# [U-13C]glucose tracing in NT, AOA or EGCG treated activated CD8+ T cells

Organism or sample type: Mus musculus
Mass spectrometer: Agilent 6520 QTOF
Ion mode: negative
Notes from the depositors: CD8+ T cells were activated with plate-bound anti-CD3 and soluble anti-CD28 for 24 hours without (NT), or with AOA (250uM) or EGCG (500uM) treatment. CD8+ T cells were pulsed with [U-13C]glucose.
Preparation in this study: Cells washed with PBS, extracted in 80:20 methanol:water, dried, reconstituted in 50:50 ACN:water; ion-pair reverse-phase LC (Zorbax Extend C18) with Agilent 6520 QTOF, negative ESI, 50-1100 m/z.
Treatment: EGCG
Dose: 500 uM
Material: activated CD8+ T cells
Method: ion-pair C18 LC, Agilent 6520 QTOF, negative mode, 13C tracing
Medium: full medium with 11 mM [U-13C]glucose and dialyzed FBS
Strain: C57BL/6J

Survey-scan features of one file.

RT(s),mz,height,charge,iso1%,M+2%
32,357.004,1.2e3,-,-,-
32,162.988,1.2e3,-,-,-
33,244.993,1.7e3,-,-,-
33,455.004,1.2e3,-,-,-
33,264.996,1.2e3,-,-,-
33,218.992,1.2e3,-,-,-
34,360.999,1.2e3,-,-,-
34,405.005,1.1e3,-,-,-
34,375.002,1.2e3,-,-,-
35,280.996,1.3e3,-,-,-
35,355.010,1.2e3,-,-,-
35,341.002,1.7e3,-,-,-
35,419.008,1.2e3,-,-,-
35,241.006,1.6e3,-,-,-
35,291.006,1.4e3,-,-,-
36,291.007,1.3e3,-,-,-
36,276.996,1.4e3,-,-,-
36,273.012,1.3e3,-,-,-
36,355.004,1.4e3,-,-,-
37,162.992,1.4e3,-,-,-
37,301.000,1.2e3,-,-,-
37,391.000,1.2e3,-,-,-
37,363.004,1.2e3,-,-,-
38,209.002,1.5e3,-,-,-
38,180.991,1.3e3,-,-,-
38,423.005,1.1e3,-,-,-
38,264.994,1.5e3,-,-,-
38,405.010,1.2e3,-,-,-
39,273.009,1.2e3,-,-,-
39,244.992,1.6e3,-,-,-
39,309.000,1.3e3,-,-,-
40,343.003,1.4e3,-,-,-
40,319.001,1.2e3,-,-,-
40,244.995,1.5e3,-,-,-
41,280.998,1.1e3,-,-,-
42,355.009,1.6e3,-,-,-
42,325.002,1.2e3,-,-,-
42,339.001,1.2e3,-,-,-
42,301.000,1.2e3,-,-,-
44,276.997,1.4e3,-,-,-
44,307.002,1.2e3,-,-,-
44,268.996,1.2e3,-,-,-
44,437.007,1.1e3,-,-,-
45,226.991,2.7e3,-,-,-
45,355.010,1.3e3,-,-,-
45,343.001,1.4e3,-,-,-
45,301.000,1.2e3,-,-,-
46,357.001,1.2e3,-,-,-
46,241.007,1.6e3,-,-,-
46,360.999,1.2e3,-,-,-
47,259.000,1.6e3,-,-,-
47,291.005,1.5e3,-,-,-
47,276.996,1.4e3,-,-,-
48,180.986,1.2e3,-,-,-
49,341.003,1.2e3,-,-,-
49,258.999,1.3e3,-,-,-
50,355.007,1.3e3,-,-,-
51,343.006,1.3e3,-,-,-
52,100.960,3.0e3,-,-,-
52,323.007,1.3e3,-,-,-
52,241.006,1.3e3,-,-,-
52,321.007,1.2e3,-,-,-
52,164.836,1.2e3,-,-,-
53,375.003,1.3e3,-,-,-
55,381.002,1.2e3,-,-,-
56,357.003,1.2e3,-,-,-
56,373.002,1.4e3,-,-,-
57,162.991,1.2e3,-,-,-
57,209.003,1.2e3,-,-,-
57,194.994,1.2e3,-,-,-
59,379.003,1.1e3,-,-,-
59,419.014,1.3e3,-,-,-
62,393.002,1.2e3,-,-,-
63,223.009,1.2e3,-,-,-
63,301.000,1.1e3,-,-,-
63,355.007,1.4e3,-,-,-
63,259.001,1.2e3,-,-,-
63,395.001,1.2e3,-,-,-
64,338.999,1.2e3,-,-,-
65,264.992,1.4e3,-,-,-
65,325.002,1.4e3,-,-,-
65,337.006,1.2e3,-,-,-
65,341.004,1.2e3,-,-,-
65,381.001,1.2e3,-,-,-
66,170.944,2.2e3,-,-,-
66,226.986,2.0e3,-,-,-
66,197.963,1.3e3,-,-,-
66,318.999,1.1e3,-,-,-
66,278.991,1.1e3,-,-,-
67,379.002,1.2e3,-,-,-
67,264.996,1.5e3,-,-,-
67,180.985,1.2e3,-,-,-
68,250.997,1.2e3,-,-,-
68,299.001,1.2e3,-,-,-
68,339.004,1.1e3,-,-,-
68,264.993,1.6e3,-,-,-
70,241.005,1.4e3,-,-,-
70,280.998,1.2e3,-,-,-
71,273.010,1.2e3,-,-,-
71,339.001,1.3e3,-,-,-
